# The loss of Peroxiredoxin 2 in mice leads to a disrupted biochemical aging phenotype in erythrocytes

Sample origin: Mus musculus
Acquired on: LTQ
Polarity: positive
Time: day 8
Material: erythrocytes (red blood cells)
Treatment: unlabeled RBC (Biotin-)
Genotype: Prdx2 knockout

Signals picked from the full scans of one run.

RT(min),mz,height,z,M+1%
4.55,289.1,1.8e4,-,-
4.55,529.2,1.4e4,1,42
4.55,520.3,1.3e4,-,-
4.55,540.0,2.5e4,-,-
4.55,541.1,1.8e4,1,17
4.55,531.4,1.4e4,-,-
4.55,385.3,1.3e4,-,-
4.56,233.1,4.2e4,-,-
4.56,384.1,1.3e4,-,-
4.56,455.1,1.3e4,-,-
4.57,550.8,2.9e4,-,-
4.57,552.0,2.0e4,1,33
4.57,126.2,1.2e4,-,-
4.57,486.3,1.2e4,-,-
4.57,210.1,8.2e4,-,-
4.57,232.0,5.2e4,-,-
4.57,562.2,1.6e4,-,-
4.57,339.2,1.3e4,-,-
4.58,208.1,4.3e4,-,-
4.58,267.2,3.9e4,-,-
4.58,619.3,1.8e4,-,-
4.58,563.3,1.6e4,1,38
4.58,433.3,1.6e4,-,-
4.59,811.1,4.4e4,-,-
4.59,573.2,2.5e4,1,53
4.59,359.3,2.3e4,-,-
4.59,810.4,2.1e4,-,-
4.59,343.2,2.1e4,-,-
4.59,386.2,1.8e4,-,-
4.59,490.1,1.5e4,-,-
4.59,432.4,1.4e4,-,-
4.59,567.1,1.4e4,1,60
4.59,566.5,1.2e4,-,-
4.59,669.2,1.2e4,-,-
4.59,447.3,1.2e4,-,-
4.59,389.1,8.4e4,-,-
4.59,536.3,6.4e4,1,25
4.59,388.2,3.9e4,-,-
4.59,372.2,2.5e4,-,-
4.59,373.2,2.4e4,-,-
4.59,393.1,2.0e4,-,-
4.59,327.2,1.7e4,-,-
4.59,576.4,1.6e4,-,-
4.59,371.3,1.6e4,-,-
4.59,578.0,1.5e4,-,-
4.59,580.1,1.4e4,-,-
4.59,375.2,1.2e4,-,-
4.60,387.3,2.5e4,-,-
4.60,583.9,1.6e4,1,33
4.60,374.1,1.4e4,-,-
4.60,579.3,1.3e4,-,-
4.61,584.1,2.8e4,-,-
4.61,285.3,1.9e4,-,-
4.61,590.3,1.3e4,-,-
4.61,596.2,2.8e4,1,35
4.61,284.2,2.8e4,-,-
4.61,312.2,1.8e4,-,-
4.62,338.2,4.1e4,1,31
4.62,605.9,2.6e4,-,-
4.62,297.1,1.9e4,-,-
4.62,646.6,1.3e4,-,-
4.62,415.8,1.1e4,-,-
4.63,269.2,8.5e4,-,-
4.63,337.2,6.2e4,-,-
4.63,313.3,5.7e4,-,-
4.63,270.2,4.2e4,-,-
4.63,225.1,2.9e4,-,-
4.63,644.4,2.8e4,-,-
4.63,300.1,2.6e4,-,-
4.63,322.2,1.5e4,-,-
4.63,328.2,1.5e4,-,-
4.63,398.1,1.4e4,-,-
4.63,423.1,1.3e4,-,-
4.63,403.4,1.3e4,-,-
4.63,420.1,1.3e4,-,-
4.63,394.5,7.3e4,-,-
4.63,418.2,6.4e4,-,-
4.63,267.3,3.4e4,-,-
4.63,302.1,2.4e4,-,-
4.63,445.3,1.9e4,-,-
4.63,283.1,1.9e4,-,-
4.63,262.1,1.9e4,-,-
4.63,407.8,1.5e4,-,-
4.63,413.8,1.5e4,-,-
4.63,341.3,1.2e4,-,-
4.63,416.2,1.2e4,-,-
4.63,608.6,1.2e4,-,-
4.63,607.3,1.2e4,-,-
4.63,345.2,1.1e4,-,-
4.64,261.1,3.6e4,-,-
4.64,619.2,1.9e4,-,-
4.64,323.4,1.8e4,-,-
4.64,618.3,1.6e4,-,-
4.64,352.1,1.6e4,-,-
4.64,612.8,1.3e4,-,-
4.65,628.1,3.6e4,-,-
4.65,156.2,1.2e4,-,-
4.65,404.2,1.2e4,-,-
4.65,523.4,1.8e4,-,-
4.65,635.1,1.5e4,-,-
